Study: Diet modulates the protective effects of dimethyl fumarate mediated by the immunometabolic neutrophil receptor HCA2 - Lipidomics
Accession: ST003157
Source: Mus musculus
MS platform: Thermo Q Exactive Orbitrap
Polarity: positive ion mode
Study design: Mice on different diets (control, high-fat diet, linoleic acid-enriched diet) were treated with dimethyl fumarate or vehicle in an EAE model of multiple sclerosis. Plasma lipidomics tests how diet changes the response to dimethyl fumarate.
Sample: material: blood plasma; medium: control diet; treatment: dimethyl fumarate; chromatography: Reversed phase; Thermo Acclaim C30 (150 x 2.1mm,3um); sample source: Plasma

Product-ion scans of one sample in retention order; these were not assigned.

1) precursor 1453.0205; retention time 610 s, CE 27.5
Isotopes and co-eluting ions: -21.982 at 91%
[1366.4919, 11]
[819.7615, 8]
[790.5828, 35]
[749.5936, 9]
[731.5028, 100]
[686.7000, 8]
[607.5066, 47]
[585.5231, 19]
[484.0077, 8]
[470.7155, 9]
[311.0474, 7]
[146.9821, 38]
[103.0439, 9]

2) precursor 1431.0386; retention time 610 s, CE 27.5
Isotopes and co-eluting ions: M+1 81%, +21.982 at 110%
[967.7274, 3]
[768.5938, 4]
[624.4933, 3]
[623.2729, 3]
[428.2224, 4]
[271.7670, 3]
[184.0739, 100]
[121.1376, 3]

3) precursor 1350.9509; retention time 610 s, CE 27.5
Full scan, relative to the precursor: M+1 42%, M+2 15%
[727.6788, 16]
[688.4925, 45]
[687.5028, 33]
[686.4422, 100]
[685.4388, 66]
[615.0709, 14]
[486.8770, 18]
[323.9441, 17]
[148.8568, 12]

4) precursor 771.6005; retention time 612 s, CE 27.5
[187.0819, 2]
[186.0784, 17]
[185.0775, 24]
[184.0740, 100]
[91.9508, 2]
[86.0967, 4]

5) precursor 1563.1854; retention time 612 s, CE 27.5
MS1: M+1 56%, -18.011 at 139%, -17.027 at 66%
[794.5787, 4]
[757.5220, 3]
[736.4964, 3]
[735.4943, 3]
[732.5037, 5]
[731.4991, 11]
[611.4986, 8]
[608.5126, 3]
[607.5122, 4]
[198.0891, 4]
[185.0770, 5]
[184.0740, 100]
[146.9825, 9]
[124.9997, 3]

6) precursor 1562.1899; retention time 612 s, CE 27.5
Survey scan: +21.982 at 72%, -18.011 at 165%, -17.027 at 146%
[794.5811, 5]
[790.5789, 4]
[757.5146, 5]
[735.5018, 4]
[731.5001, 10]
[633.5275, 3]
[611.5007, 7]
[607.5086, 4]
[589.5229, 3]
[198.0895, 3]
[185.0768, 3]
[184.0739, 100]
[146.9821, 8]
[124.9996, 3]

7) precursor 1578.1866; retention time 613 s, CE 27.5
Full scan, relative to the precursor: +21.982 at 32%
[794.5735, 4]
[735.4977, 2]
[731.4997, 3]
[649.5182, 4]
[623.5074, 5]
[612.5107, 2]
[611.4976, 8]
[463.9420, 2]
[184.0739, 100]
[146.9817, 7]
[125.0000, 2]

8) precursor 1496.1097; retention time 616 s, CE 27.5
[185.0772, 6]
[184.0740, 100]
[125.0006, 5]

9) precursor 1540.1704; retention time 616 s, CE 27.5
[768.4856, 3]
[757.5122, 4]
[735.4947, 3]
[611.5016, 6]
[184.0740, 100]
[146.9818, 7]
[125.0002, 3]

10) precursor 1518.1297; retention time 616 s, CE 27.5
[794.5876, 8]
[735.4917, 7]
[611.5001, 11]
[589.5182, 2]
[184.0739, 100]
[146.9829, 8]
[125.0002, 4]

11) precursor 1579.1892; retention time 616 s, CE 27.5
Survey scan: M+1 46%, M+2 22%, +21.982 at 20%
[736.4876, 3]
[673.5207, 4]
[650.5245, 5]
[649.5193, 4]
[623.5024, 3]
[609.7798, 2]
[373.3543, 3]
[185.0771, 8]
[184.0739, 100]
[146.9816, 7]
[124.9998, 3]

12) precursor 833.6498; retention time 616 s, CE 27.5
[774.5171, 6]
[650.5225, 34]
[649.5234, 5]
[628.5406, 7]
[184.0740, 100]
[162.9560, 3]
[147.9856, 2]
[146.9822, 44]
[91.9515, 3]
[87.1000, 2]
[86.0967, 22]

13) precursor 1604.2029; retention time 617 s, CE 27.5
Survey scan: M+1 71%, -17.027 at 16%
[1103.6915, 3]
[735.4951, 3]
[675.5217, 2]
[674.5266, 3]
[673.5159, 5]
[650.5243, 2]
[649.5270, 4]
[611.5037, 4]
[398.1652, 2]
[185.0771, 6]
[184.0739, 100]
[146.9820, 10]
[125.0001, 3]

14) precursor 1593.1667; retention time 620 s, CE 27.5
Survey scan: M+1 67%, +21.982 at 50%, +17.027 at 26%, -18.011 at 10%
[674.5198, 2]
[673.5223, 6]
[548.4167, 2]
[198.0897, 3]
[185.0771, 6]
[184.0740, 100]
[146.9819, 3]
[124.9997, 4]

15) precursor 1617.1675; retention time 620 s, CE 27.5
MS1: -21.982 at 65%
[1404.6366, 4]
[1023.1328, 4]
[797.5151, 5]
[674.5259, 10]
[673.6307, 4]
[673.5268, 18]
[652.5432, 4]
[505.5881, 3]
[358.0108, 4]
[217.4373, 4]
[185.0770, 6]
[184.0738, 100]
[146.9816, 11]
[124.9999, 5]

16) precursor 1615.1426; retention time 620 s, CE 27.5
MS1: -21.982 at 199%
[856.5847, 17]
[797.5107, 18]
[674.5245, 40]
[673.5180, 61]
[670.9845, 15]
[651.5383, 16]
[599.4019, 12]
[598.4931, 15]
[563.2291, 12]
[235.9797, 11]
[196.2680, 9]
[184.0741, 100]
[150.9602, 6]
[146.9820, 28]

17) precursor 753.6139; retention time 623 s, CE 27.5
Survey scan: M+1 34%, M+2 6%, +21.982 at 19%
[694.5171, 3]
[570.5239, 10]
[184.0740, 100]
[146.9823, 3]
[91.9497, 2]
[86.0967, 7]

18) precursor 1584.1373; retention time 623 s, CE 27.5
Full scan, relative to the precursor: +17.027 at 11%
[834.6113, 2]
[185.0770, 5]
[184.0739, 100]
[125.0002, 4]

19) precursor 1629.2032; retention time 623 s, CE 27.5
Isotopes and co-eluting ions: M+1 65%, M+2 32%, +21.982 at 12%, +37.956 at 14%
[856.5959, 2]
[798.5187, 2]
[797.5120, 4]
[674.5201, 6]
[673.5189, 13]
[198.0896, 4]
[185.0773, 4]
[184.0739, 100]
[146.9824, 5]
[124.9997, 3]

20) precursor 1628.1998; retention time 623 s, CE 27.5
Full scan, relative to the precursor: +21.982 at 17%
[797.5127, 3]
[794.5911, 2]
[674.5238, 3]
[673.5196, 13]
[611.5047, 3]
[198.0889, 3]
[184.0739, 100]
[146.9817, 4]
[124.9997, 2]

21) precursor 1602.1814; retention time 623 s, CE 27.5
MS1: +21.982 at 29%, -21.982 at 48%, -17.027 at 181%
[834.6025, 2]
[768.5850, 3]
[674.5229, 3]
[673.5206, 5]
[198.0896, 2]
[184.0739, 100]
[146.9818, 2]
[124.9997, 2]

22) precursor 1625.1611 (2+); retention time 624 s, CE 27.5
[1487.4064, 20]
[1044.2621, 15]
[1013.8622, 18]
[857.5954, 26]
[856.5930, 35]
[798.5191, 25]
[797.5126, 49]
[791.5854, 15]
[756.5618, 22]
[748.7937, 15]
[731.5077, 16]
[697.4794, 25]
[674.5219, 47]
[673.5181, 100]

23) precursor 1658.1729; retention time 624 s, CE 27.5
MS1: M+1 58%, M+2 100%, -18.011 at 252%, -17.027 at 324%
[1521.6703, 11]
[1055.2557, 11]
[856.5797, 13]
[798.5238, 15]
[797.5094, 39]
[765.5203, 11]
[756.5466, 14]
[753.0787, 10]
[697.4785, 10]
[674.5273, 23]
[673.5194, 100]
[573.4847, 17]
[184.0739, 60]
[146.9816, 29]

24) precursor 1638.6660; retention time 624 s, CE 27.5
[1251.3267, 11]
[856.5974, 11]
[797.5129, 16]
[694.5241, 11]
[690.4752, 9]
[674.5248, 17]
[673.5187, 72]
[651.5455, 10]
[593.1035, 8]
[570.5269, 19]
[198.0882, 8]
[185.0766, 13]
[184.0739, 100]
[146.9814, 27]

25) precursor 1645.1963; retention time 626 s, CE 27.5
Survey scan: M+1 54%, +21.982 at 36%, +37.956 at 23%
[674.5251, 3]
[673.5225, 6]
[198.0892, 2]
[185.0764, 4]
[184.0740, 100]
[146.9820, 4]
[124.9999, 3]

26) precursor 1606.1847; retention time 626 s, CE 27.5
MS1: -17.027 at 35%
[973.3867, 2]
[798.5330, 2]
[797.5099, 4]
[674.5292, 4]
[673.5163, 8]
[185.0772, 5]
[184.0738, 100]
[146.9816, 2]
[124.9997, 3]

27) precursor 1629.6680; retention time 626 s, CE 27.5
[856.5860, 5]
[798.5170, 4]
[797.5098, 6]
[756.5622, 2]
[674.5221, 7]
[673.5190, 19]
[573.4887, 3]
[550.3311, 3]
[198.0892, 4]
[185.0767, 4]
[184.0739, 100]
[146.9822, 8]
[124.9997, 3]

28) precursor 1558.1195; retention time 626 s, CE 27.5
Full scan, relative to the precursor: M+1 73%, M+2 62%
[718.9689, 5]
[674.5266, 4]
[551.5024, 4]
[500.2248, 5]
[439.4089, 4]
[236.5274, 3]
[207.0458, 3]
[189.5432, 3]
[184.0739, 100]
[179.3356, 3]
[151.8221, 3]
[146.9817, 8]
[124.9996, 5]
[112.1906, 2]

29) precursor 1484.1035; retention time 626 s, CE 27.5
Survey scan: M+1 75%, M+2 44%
[1284.8960, 3]
[1025.4457, 3]
[969.3067, 3]
[955.4371, 3]
[734.5711, 6]
[689.0949, 2]
[554.2590, 3]
[184.0739, 100]
[125.0004, 3]
[115.9521, 2]

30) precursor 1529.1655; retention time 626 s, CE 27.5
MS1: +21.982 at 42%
[1374.7935, 3]
[756.5531, 4]
[700.0679, 3]
[573.4883, 3]
[385.6098, 3]
[356.6669, 3]
[273.0162, 2]
[185.0780, 5]
[184.0740, 100]
[146.9820, 8]
[144.0968, 3]
[125.0001, 3]

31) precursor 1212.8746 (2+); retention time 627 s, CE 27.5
[1950.9852, 19]
[857.7779, 12]
[857.5810, 12]
[856.5839, 17]
[756.5521, 14]
[674.5294, 23]
[673.5210, 33]
[573.4874, 14]
[569.5381, 11]
[235.5744, 10]
[223.5725, 8]
[194.0866, 10]
[193.0575, 9]
[184.0739, 100]

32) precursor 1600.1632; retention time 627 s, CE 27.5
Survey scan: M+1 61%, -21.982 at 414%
[856.5790, 30]
[854.3941, 17]
[822.1757, 18]
[797.5147, 47]
[707.5038, 45]
[674.5339, 22]
[673.5192, 90]
[617.9044, 15]
[561.5242, 18]
[511.2640, 18]
[484.3164, 15]
[457.7168, 15]
[184.0736, 100]
[146.9814, 49]

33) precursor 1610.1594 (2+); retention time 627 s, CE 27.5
[3201.2219, 30]
[2814.4456, 30]
[1595.4819, 23]
[857.5944, 47]
[856.5882, 45]
[832.1039, 23]
[798.5119, 49]
[797.5135, 43]
[756.5536, 31]
[697.4799, 27]
[695.9962, 21]
[674.5241, 60]
[673.5146, 100]
[573.4872, 23]

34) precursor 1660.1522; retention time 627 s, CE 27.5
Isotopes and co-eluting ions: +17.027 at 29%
[1078.4841, 4]
[857.5952, 4]
[856.5920, 4]
[798.5255, 7]
[797.5104, 8]
[674.5275, 11]
[673.5201, 22]
[658.8797, 3]
[568.2058, 4]
[457.6652, 4]
[370.4745, 3]
[184.0739, 100]
[146.9816, 11]
[124.9994, 3]

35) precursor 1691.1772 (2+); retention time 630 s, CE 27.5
[1402.0026, 2]
[857.5891, 32]
[856.5851, 48]
[798.5153, 37]
[797.5117, 56]
[674.5220, 47]
[673.5189, 100]
[652.5416, 5]
[651.5370, 9]
[513.2355, 3]

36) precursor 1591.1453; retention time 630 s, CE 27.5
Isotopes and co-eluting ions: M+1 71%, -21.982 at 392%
[857.5860, 17]
[856.5870, 20]
[798.5172, 27]
[797.5099, 31]
[757.5578, 19]
[756.5529, 27]
[698.4817, 16]
[697.4795, 31]
[674.5228, 64]
[673.5186, 100]
[574.4891, 21]
[573.4873, 42]
[551.5054, 21]
[146.9822, 78]

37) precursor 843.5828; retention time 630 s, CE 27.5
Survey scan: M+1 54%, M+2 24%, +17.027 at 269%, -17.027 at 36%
[758.9489, 25]
[393.1393, 24]
[146.9826, 22]
[91.9497, 100]
[86.0969, 22]

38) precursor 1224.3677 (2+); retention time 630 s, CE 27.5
[857.5918, 22]
[856.5851, 28]
[798.5131, 24]
[797.5135, 44]
[757.5573, 17]
[756.5546, 19]
[697.4824, 20]
[675.5261, 12]
[674.5209, 56]
[673.5186, 100]
[652.5470, 8]
[651.5354, 12]
[574.4939, 13]
[573.4871, 25]

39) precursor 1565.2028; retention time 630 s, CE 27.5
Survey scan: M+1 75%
[840.6558, 2]
[782.5649, 3]
[697.4890, 3]
[599.5049, 3]
[573.4922, 2]
[198.0895, 2]
[184.0739, 100]
[146.9816, 5]
[125.0001, 3]

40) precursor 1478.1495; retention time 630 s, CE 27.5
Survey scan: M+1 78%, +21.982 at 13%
[1170.7747, 10]
[1169.7604, 3]
[744.5981, 4]
[184.0739, 100]
[125.0002, 5]

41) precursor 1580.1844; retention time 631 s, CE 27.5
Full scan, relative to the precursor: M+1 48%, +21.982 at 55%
[798.5214, 4]
[797.5125, 4]
[782.5704, 8]
[723.5016, 7]
[674.5213, 6]
[673.5208, 12]
[600.5061, 5]
[599.5035, 8]
[570.5245, 4]
[198.0895, 4]
[185.0769, 7]
[184.0740, 100]
[146.9823, 16]
[124.9996, 3]

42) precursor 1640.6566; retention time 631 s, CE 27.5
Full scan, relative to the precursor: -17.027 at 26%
[1627.4718, 17]
[926.7297, 13]
[856.5822, 31]
[801.3065, 16]
[797.5157, 44]
[750.1137, 13]
[674.5291, 30]
[673.5182, 100]
[573.4859, 20]
[383.8243, 11]
[237.5616, 9]
[184.0738, 49]
[183.5573, 10]
[146.9819, 39]

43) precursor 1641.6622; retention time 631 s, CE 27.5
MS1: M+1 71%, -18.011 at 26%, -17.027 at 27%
[856.5922, 21]
[798.5230, 20]
[797.5148, 22]
[757.5742, 11]
[674.5245, 37]
[673.5188, 100]
[576.6369, 10]
[573.4927, 29]
[507.0821, 12]
[384.1241, 9]
[184.0733, 43]
[182.6940, 7]
[146.9822, 47]
[120.3980, 6]

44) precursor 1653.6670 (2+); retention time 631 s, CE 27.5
[2445.1184, 13]
[986.0852, 10]
[857.5847, 24]
[856.5878, 57]
[798.5247, 12]
[797.5113, 52]
[782.5707, 19]
[724.4968, 11]
[680.5854, 10]
[674.5157, 18]
[673.5197, 100]
[669.8756, 10]
[651.5306, 8]
[599.5038, 24]

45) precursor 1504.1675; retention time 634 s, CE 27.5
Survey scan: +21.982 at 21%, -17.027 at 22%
[744.5872, 2]
[184.0739, 100]
[146.9819, 3]
[125.0002, 3]

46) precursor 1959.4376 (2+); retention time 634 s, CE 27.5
[1542.1780, 6]
[857.6010, 7]
[856.5840, 24]
[797.5162, 21]
[783.5704, 25]
[782.5696, 100]
[756.5526, 7]
[724.5012, 9]
[723.4960, 59]
[674.5289, 6]
[673.5213, 27]
[600.5070, 11]
[599.5023, 67]
[577.5247, 17]

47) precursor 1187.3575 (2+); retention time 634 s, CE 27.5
[798.5281, 24]
[797.5103, 39]
[783.5776, 42]
[782.5704, 75]
[756.5580, 46]
[724.5034, 33]
[723.4964, 56]
[697.4843, 34]
[674.5219, 49]
[673.5190, 100]
[649.5188, 29]
[599.5008, 96]
[577.5234, 48]
[573.4864, 28]

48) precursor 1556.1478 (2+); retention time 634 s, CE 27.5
[2632.1604, 23]
[2595.4211, 27]
[856.5875, 28]
[783.5629, 74]
[782.5660, 100]
[760.5946, 24]
[756.5626, 43]
[724.5048, 31]
[723.5023, 67]
[697.4832, 34]
[673.5280, 45]
[600.5070, 35]
[599.5024, 91]
[577.5232, 32]

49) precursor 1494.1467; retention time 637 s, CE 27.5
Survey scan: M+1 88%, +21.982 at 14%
[734.5740, 2]
[198.0893, 2]
[184.0739, 100]
[125.0003, 3]

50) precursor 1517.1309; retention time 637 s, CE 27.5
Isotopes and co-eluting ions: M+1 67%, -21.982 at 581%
[783.5744, 17]
[782.5714, 21]
[757.5508, 19]
[756.5552, 17]
[724.5002, 15]
[723.4967, 20]
[698.4839, 18]
[697.4812, 22]
[600.5073, 24]
[599.5040, 33]
[574.4871, 18]
[573.4844, 33]
[184.0740, 40]
[146.9822, 100]

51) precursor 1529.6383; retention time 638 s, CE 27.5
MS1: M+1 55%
[783.5620, 6]
[782.5707, 23]
[756.5497, 7]
[724.4936, 5]
[723.4964, 23]
[600.5002, 7]
[599.5024, 38]
[577.5234, 15]
[573.4869, 8]
[551.5010, 6]
[198.0892, 6]
[185.0783, 5]
[184.0739, 100]
[146.9822, 48]

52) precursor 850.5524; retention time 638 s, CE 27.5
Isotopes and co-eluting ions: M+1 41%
[782.5687, 24]
[723.4954, 33]
[599.5027, 69]
[577.5196, 28]
[500.3135, 4]
[441.2413, 4]
[222.0148, 3]
[188.0080, 4]
[184.0737, 8]
[146.9821, 100]
[95.0860, 3]
[91.9549, 5]
[91.9490, 6]
[86.0966, 35]

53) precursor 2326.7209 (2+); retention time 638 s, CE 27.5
[2889.1262, 8]
[1543.1643, 7]
[1542.1396, 8]
[856.5836, 12]
[784.5769, 9]
[783.5753, 37]
[782.5687, 100]
[756.5513, 15]
[724.5066, 20]
[723.4959, 60]
[673.5249, 13]
[600.5063, 14]
[599.5048, 41]
[577.5217, 8]

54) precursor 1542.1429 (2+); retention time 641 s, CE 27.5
[1542.1571, 2]
[783.5698, 2]
[782.5691, 100]
[774.5975, 2]
[723.4958, 65]
[599.5026, 68]
[577.5206, 20]
[467.2528, 2]

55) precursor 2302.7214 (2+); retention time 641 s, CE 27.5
[1543.1404, 6]
[1542.1516, 10]
[784.5759, 2]
[783.5719, 26]
[782.5694, 100]
[774.6038, 5]
[724.4999, 11]
[723.4955, 49]
[600.5063, 8]
[599.5024, 48]
[578.5236, 2]
[577.5195, 11]

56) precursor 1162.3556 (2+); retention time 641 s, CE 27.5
[783.5718, 28]
[782.5690, 93]
[724.4994, 21]
[723.4956, 73]
[600.5059, 27]
[599.5027, 100]
[578.5242, 9]
[577.5204, 34]
[526.3263, 2]
[467.2553, 4]
[441.2369, 2]
[198.0893, 4]

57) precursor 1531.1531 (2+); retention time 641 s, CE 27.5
[1151.8623, 10]
[784.5732, 8]
[783.5716, 51]
[782.5691, 100]
[761.5916, 27]
[760.5886, 45]
[724.5010, 26]
[723.4950, 69]
[600.5056, 32]
[599.5021, 72]
[578.5262, 12]
[577.5201, 26]
[504.3466, 24]
[478.3323, 11]

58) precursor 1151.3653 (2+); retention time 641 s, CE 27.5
[981.1937, 7]
[831.3253, 7]
[783.5717, 10]
[782.5677, 25]
[760.5886, 9]
[723.4974, 16]
[713.6715, 6]
[600.5112, 8]
[599.5042, 21]
[259.5119, 5]
[245.8782, 5]
[211.5200, 4]
[184.0739, 100]

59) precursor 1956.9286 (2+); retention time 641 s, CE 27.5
[3622.9365, 3]
[1543.1527, 6]
[1542.1368, 9]
[1415.3102, 2]
[784.5763, 3]
[783.5720, 33]
[782.5696, 100]
[782.4202, 3]
[724.4990, 15]
[723.4960, 54]
[600.5057, 15]
[599.5034, 51]
[578.5265, 5]
[577.5212, 15]

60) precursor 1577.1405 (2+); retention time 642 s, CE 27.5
[2613.3647, 4]
[1964.3965, 4]
[1543.1697, 5]
[1499.1257, 3]
[783.5743, 44]
[782.5699, 100]
[724.4987, 19]
[723.4960, 50]
[600.5037, 21]
[599.5016, 52]
[578.5236, 5]
[577.5231, 13]
[337.4387, 3]
[283.8832, 2]

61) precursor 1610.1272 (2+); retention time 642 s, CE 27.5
[2176.3474, 5]
[2030.2693, 5]
[1542.1492, 6]
[1444.1918, 4]
[1125.0624, 5]
[955.0862, 4]
[783.5767, 6]
[782.5684, 100]
[723.4961, 58]
[599.5016, 46]
[577.5237, 14]
[489.3302, 4]
[375.5471, 4]
[372.9613, 4]

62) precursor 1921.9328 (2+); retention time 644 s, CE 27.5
[1543.1495, 6]
[1542.1510, 7]
[784.5774, 2]
[783.5734, 33]
[782.5698, 100]
[774.6035, 4]
[725.4981, 2]
[724.4982, 15]
[723.4956, 54]
[600.5054, 14]
[599.5035, 56]
[578.5230, 4]
[577.5206, 15]
[467.2543, 2]

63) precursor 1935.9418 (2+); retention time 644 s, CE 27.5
[809.5880, 8]
[808.5865, 21]
[784.5758, 5]
[783.5704, 35]
[782.5701, 100]
[750.5187, 5]
[749.5085, 10]
[724.4995, 19]
[723.4957, 55]
[626.5274, 5]
[625.5170, 13]
[600.5057, 17]
[599.5024, 55]
[577.5207, 15]

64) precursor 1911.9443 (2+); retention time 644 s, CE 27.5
[3423.1758, 8]
[3285.4268, 8]
[784.5844, 7]
[783.5709, 45]
[782.7031, 8]
[782.5690, 100]
[761.5941, 10]
[760.5860, 25]
[757.5543, 7]
[724.4999, 22]
[723.4967, 56]
[600.5029, 22]
[599.5022, 42]
[577.5212, 19]

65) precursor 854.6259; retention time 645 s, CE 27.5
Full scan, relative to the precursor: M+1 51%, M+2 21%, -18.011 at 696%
[184.0739, 100]
[91.9541, 3]
[86.0966, 5]

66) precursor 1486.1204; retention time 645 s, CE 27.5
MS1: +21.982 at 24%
[1043.3035, 4]
[933.6904, 4]
[465.2279, 4]
[269.7010, 3]
[185.0776, 5]
[184.0740, 100]
[182.8817, 3]

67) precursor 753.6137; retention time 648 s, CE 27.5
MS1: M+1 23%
[184.0740, 100]
[91.9534, 2]
[86.0966, 3]
[71.0857, 2]

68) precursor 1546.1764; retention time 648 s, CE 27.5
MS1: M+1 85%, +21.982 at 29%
[786.6024, 2]
[760.5856, 2]
[184.0740, 100]
[125.0003, 3]

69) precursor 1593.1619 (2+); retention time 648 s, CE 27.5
[833.5886, 63]
[832.5870, 66]
[783.5737, 51]
[782.5703, 77]
[774.5142, 42]
[773.5118, 61]
[724.4993, 32]
[723.4959, 53]
[650.5220, 59]
[649.5186, 100]
[627.5347, 10]
[600.5073, 36]
[599.5029, 64]
[577.5193, 20]

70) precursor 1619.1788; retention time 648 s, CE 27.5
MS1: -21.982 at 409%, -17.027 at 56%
[833.5885, 8]
[832.5840, 8]
[774.5147, 10]
[773.5103, 14]
[749.5139, 7]
[651.5245, 6]
[650.5226, 23]
[649.5189, 41]
[626.5235, 7]
[625.5186, 9]
[600.5104, 5]
[198.0894, 6]
[184.0739, 100]
[146.9822, 25]

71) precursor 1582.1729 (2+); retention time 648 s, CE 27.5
[833.5893, 46]
[832.5863, 62]
[811.6060, 22]
[810.6036, 49]
[783.5779, 49]
[782.5667, 97]
[773.5136, 54]
[760.5932, 23]
[724.5027, 29]
[723.4940, 82]
[650.5235, 49]
[649.5176, 100]
[600.5089, 30]
[599.5001, 66]

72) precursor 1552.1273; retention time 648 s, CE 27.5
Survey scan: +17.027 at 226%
[1041.6660, 3]
[989.9402, 2]
[760.5889, 5]
[568.1131, 3]
[252.2360, 2]
[210.7405, 2]
[184.0739, 100]
[124.9997, 4]

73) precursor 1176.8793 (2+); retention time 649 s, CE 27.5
[1933.9672, 94]
[1816.6010, 70]
[1771.2026, 79]
[1157.8401, 74]
[396.7965, 52]
[336.5288, 56]
[328.4817, 45]
[239.3622, 45]
[219.1648, 39]
[200.3824, 38]
[192.4320, 44]
[185.2240, 38]
[184.0739, 100]

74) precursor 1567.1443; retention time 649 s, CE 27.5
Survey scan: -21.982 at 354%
[1260.9338, 9]
[1021.8438, 9]
[779.3478, 9]
[649.5186, 8]
[497.3428, 9]
[267.2423, 6]
[184.0739, 100]
[178.8623, 4]
[164.7205, 5]
[151.7392, 5]
[146.9827, 13]
[142.6317, 4]
[108.1444, 5]

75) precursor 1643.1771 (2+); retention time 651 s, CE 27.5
[834.5905, 2]
[833.5883, 39]
[832.5853, 59]
[774.5143, 30]
[773.5117, 54]
[650.5219, 52]
[649.5186, 100]
[628.5398, 3]
[627.5349, 8]
[489.2406, 3]
[341.3051, 4]

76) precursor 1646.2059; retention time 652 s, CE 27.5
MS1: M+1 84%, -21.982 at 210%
[651.5274, 3]
[650.5216, 3]
[649.5206, 2]
[198.0897, 2]
[185.0768, 2]
[184.0739, 100]
[125.0000, 3]

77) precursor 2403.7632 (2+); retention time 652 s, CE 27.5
[1593.1558, 12]
[834.5928, 9]
[833.5842, 45]
[832.5873, 95]
[783.5760, 22]
[782.5695, 52]
[774.5195, 30]
[773.5126, 53]
[723.4988, 25]
[650.5175, 33]
[649.6226, 9]
[649.5187, 100]
[600.5084, 13]
[599.5027, 21]

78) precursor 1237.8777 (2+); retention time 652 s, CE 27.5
[833.5893, 13]
[832.5842, 47]
[774.5156, 12]
[773.5128, 51]
[650.5214, 28]
[649.5188, 100]
[628.5437, 2]
[627.5385, 7]
[489.2378, 3]
[341.3078, 5]

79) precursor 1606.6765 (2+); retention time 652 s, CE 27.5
[1802.3082, 8]
[1283.4659, 10]
[833.5903, 26]
[832.5864, 59]
[811.6159, 10]
[810.6030, 24]
[782.5701, 21]
[774.5186, 9]
[773.5188, 42]
[760.5930, 9]
[723.4937, 13]
[650.5239, 25]
[649.5208, 100]
[599.5070, 14]

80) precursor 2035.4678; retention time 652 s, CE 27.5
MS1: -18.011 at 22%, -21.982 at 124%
[1221.3016, 5]
[833.5923, 9]
[832.5841, 34]
[808.5847, 5]
[774.5157, 13]
[773.5117, 43]
[650.5189, 16]
[649.5194, 100]
[627.5390, 7]
[625.5198, 12]
[341.3069, 7]
[198.0894, 10]
[184.0739, 68]
[146.9819, 22]

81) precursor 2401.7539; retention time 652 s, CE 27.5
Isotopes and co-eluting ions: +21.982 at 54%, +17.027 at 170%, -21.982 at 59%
[960.4020, 15]
[960.1508, 14]
[849.9575, 19]
[832.5848, 26]
[774.5198, 14]
[773.5114, 33]
[649.5195, 57]
[560.2922, 12]
[332.6888, 14]
[325.4546, 11]
[263.5923, 9]
[218.7992, 9]
[184.0738, 100]
[170.8867, 8]

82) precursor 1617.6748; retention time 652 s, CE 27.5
[832.5867, 30]
[815.3461, 8]
[782.5701, 10]
[773.5126, 35]
[723.4969, 11]
[650.5245, 24]
[649.5194, 100]
[627.5394, 11]
[599.5081, 15]
[577.5229, 9]
[521.2427, 7]
[507.6172, 11]
[184.0735, 51]
[146.9822, 31]

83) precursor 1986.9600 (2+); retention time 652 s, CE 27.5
[1517.7355, 50]
[1354.4540, 53]
[871.4633, 48]
[832.5887, 100]
[810.6068, 57]
[782.5709, 85]
[723.4981, 47]
[649.5246, 53]
[617.8428, 39]
[274.3311, 33]
[272.1003, 43]

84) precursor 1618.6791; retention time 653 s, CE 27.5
[833.5952, 10]
[832.5847, 30]
[808.5895, 13]
[774.5183, 13]
[773.5132, 33]
[749.5198, 15]
[650.5225, 32]
[649.5181, 100]
[627.5410, 14]
[625.5189, 26]
[603.5393, 10]
[599.5084, 12]
[184.0738, 47]
[146.9821, 59]

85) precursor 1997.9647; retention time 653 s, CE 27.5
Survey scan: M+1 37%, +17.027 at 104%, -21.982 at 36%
[1550.4347, 23]
[1148.7808, 19]
[1040.7002, 24]
[832.5941, 28]
[773.5150, 27]
[723.4955, 20]
[650.5234, 30]
[649.5195, 86]
[599.5016, 30]
[544.4438, 19]
[528.3652, 15]
[409.5048, 17]
[184.0735, 100]
[146.9815, 17]

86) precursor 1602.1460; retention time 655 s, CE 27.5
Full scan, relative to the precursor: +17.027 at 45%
[810.5985, 4]
[184.0739, 100]
[124.9999, 3]

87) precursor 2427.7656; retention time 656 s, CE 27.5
[833.5922, 10]
[832.5833, 40]
[810.6144, 4]
[782.5689, 10]
[774.5201, 8]
[773.5133, 42]
[723.4945, 6]
[650.5231, 24]
[649.5184, 100]
[627.5378, 7]
[599.5008, 7]
[489.2389, 5]
[198.0896, 10]
[184.0739, 37]

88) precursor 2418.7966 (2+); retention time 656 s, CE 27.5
[4086.0671, 16]
[1620.1791, 17]
[833.5892, 49]
[832.5888, 87]
[811.6158, 29]
[810.6072, 100]
[786.6074, 15]
[783.5687, 16]
[775.5194, 18]
[774.5193, 27]
[773.5111, 45]
[651.5219, 19]
[650.5228, 56]
[649.5196, 92]

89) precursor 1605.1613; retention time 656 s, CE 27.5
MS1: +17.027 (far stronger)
[649.5208, 5]
[645.2620, 3]
[544.8462, 2]
[186.0780, 3]
[185.0771, 9]
[184.0740, 100]
[146.9815, 3]

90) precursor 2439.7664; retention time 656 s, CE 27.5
[833.5935, 9]
[832.5894, 26]
[810.6099, 10]
[774.5136, 8]
[773.5089, 21]
[708.7206, 4]
[650.5242, 21]
[649.5189, 48]
[627.5480, 5]
[441.5470, 3]
[278.4402, 3]
[198.0898, 8]
[185.0769, 5]
[184.0739, 100]

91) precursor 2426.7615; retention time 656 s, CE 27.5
[1959.1295, 9]
[1698.9189, 9]
[1525.2936, 9]
[833.5867, 11]
[832.5906, 34]
[773.5118, 26]
[766.3337, 9]
[650.5241, 11]
[649.5193, 71]
[627.5403, 7]
[596.4047, 8]
[407.0090, 8]
[198.0894, 14]
[184.0740, 100]
